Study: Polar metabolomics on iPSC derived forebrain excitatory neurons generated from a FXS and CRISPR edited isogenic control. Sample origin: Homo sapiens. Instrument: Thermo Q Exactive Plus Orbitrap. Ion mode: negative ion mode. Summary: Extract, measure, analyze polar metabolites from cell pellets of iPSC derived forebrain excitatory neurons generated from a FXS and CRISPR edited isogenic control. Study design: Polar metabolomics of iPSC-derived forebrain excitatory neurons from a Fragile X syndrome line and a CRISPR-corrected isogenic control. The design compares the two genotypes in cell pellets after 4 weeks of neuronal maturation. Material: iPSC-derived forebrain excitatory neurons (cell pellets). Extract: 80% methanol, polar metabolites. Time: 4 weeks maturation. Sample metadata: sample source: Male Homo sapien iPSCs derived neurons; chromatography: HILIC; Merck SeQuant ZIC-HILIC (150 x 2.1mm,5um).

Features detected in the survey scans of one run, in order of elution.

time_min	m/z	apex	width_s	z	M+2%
5.27	154.946	7.6e4	23	-	-
5.27	71.012	5.6e4	48	-	-
5.27	94.037	4.1e4	16	-	-
5.27	468.129	4.1e4	4	-	-
5.27	79.956	3.5e4	10	-	-
5.29	228.932	9.1e4	16	-	-
5.29	89.026	4.8e4	6	-	-
5.29	312.011	4.0e4	15	-	-
5.32	117.020	1.6e5	4	-	-
5.32	162.959	1.3e5	20	-	-
5.32	90.970	9.7e4	42	-	-
5.32	134.054	5.8e4	7	-	-
5.32	163.070	3.8e4	7	-	-
5.34	187.098	5.5e4	47	-	-
5.34	84.044	5.0e4	32	-	-
5.34	122.966	4.9e4	22	-	-
5.34	96.044	4.2e4	23	-	-
5.34	127.014	4.0e4	17	-	-
5.34	148.070	3.3e4	7	-	-
5.34	72.008	3.2e4	20	-	-
5.37	80.010	3.5e4	20	-	-
5.37	235.953	3.2e4	10	-	-
5.39	103.039	8.8e4	29	-	-
5.39	215.064	6.7e4	9	-	-
5.39	215.082	5.0e4	19	-	-
5.41	117.020	1.5e5	6	-	-
5.41	121.003	4.0e4	13	-	-
5.44	273.076	4.2e4	13	-	-
5.44	251.032	3.7e4	12	-	-
5.46	92.013	3.7e4	10	-	-
5.46	72.992	3.6e4	9	-	-
5.46	175.025	3.6e4	6	-	-
5.49	130.091	3.2e4	7	-	-
5.51	281.051	1.6e5	11	1	-
5.51	344.051	4.0e4	6	-	-
5.51	244.897	3.2e4	9	-	-
5.52	243.899	3.5e4	7	-	-
5.53	299.066	7.2e4	7	-	-
5.53	218.054	5.9e4	10	-	-
5.53	220.084	5.6e4	7	-	-
5.53	186.041	4.5e4	13	-	-
5.53	126.055	4.3e4	13	-	-
5.53	582.150	3.8e4	5	-	-
5.53	176.093	3.7e4	10	-	-
5.56	259.068	9.5e4	9	-	-
5.56	295.998	7.0e4	23	-	-
5.56	757.254	6.8e4	6	-	-
5.56	107.060	3.7e4	22	-	-
5.61	197.069	1.6e5	23	-	-
5.61	735.270	5.9e4	10	-	-
5.61	192.033	4.1e4	7	-	-
5.63	117.020	1.3e5	11	-	-
5.63	214.109	5.5e4	24	-	-
5.63	208.062	4.9e4	9	-	-
5.63	215.068	4.9e4	11	-	-
5.63	250.085	4.3e4	24	-	-
5.63	139.014	3.3e4	7	-	-
5.63	257.079	3.3e4	10	-	-
5.65	152.082	2.1e5	21	-	-
5.65	94.003	1.8e5	16	-	-
5.65	141.066	7.0e4	10	-	-
5.65	103.998	5.1e4	14	-	-
5.65	149.071	4.7e4	19	-	-
5.65	176.065	4.7e4	6	-	-
5.65	266.089	4.5e4	17	-	-
5.65	214.092	4.4e4	7	-	-
5.65	141.020	4.3e4	11	-	-
5.65	194.056	4.3e4	9	-	-
5.65	273.111	4.0e4	10	-	-
5.65	188.046	3.2e4	6	-	-
5.68	93.044	7.9e4	19	-	-
5.68	100.003	6.2e4	6	-	-
5.68	121.059	6.0e4	59	-	-
5.68	393.153	5.3e4	14	-	-
5.68	109.003	5.3e4	24	-	-
5.68	97.003	5.0e4	10	-	-
5.68	155.045	4.3e4	7	-	-
5.68	237.114	4.9e4	5	-	-
5.70	236.976	1.7e5	14	-	-
5.70	189.041	6.4e4	14	-	-
5.70	192.077	3.9e4	7	-	-
5.71	456.154	9.6e4	31	-	-
5.72	106.980	1.5e5	9	-	-
5.72	130.080	1.3e5	11	-	-
5.72	97.162	5.7e4	14	-	-
5.72	224.057	3.9e4	6	-	-
5.73	293.049	5.8e4	10	-	-
5.75	130.090	2.3e5	4	-	-
5.75	104.024	1.0e5	32	-	-
5.75	93.970	6.9e4	7	-	-
5.75	239.081	5.2e4	6	-	-
5.75	251.070	4.1e4	10	-	-
5.75	254.116	3.7e4	6	-	-
5.77	130.091	2.6e5	14	-	-
5.77	119.034	6.6e4	13	-	-
5.77	106.048	5.7e4	32	-	-
5.77	115.002	4.5e4	8	-	-
5.77	240.084	4.4e4	14	-	-
5.77	72.992	3.4e4	13	-	-
5.78	478.189	7.2e4	14	-	-
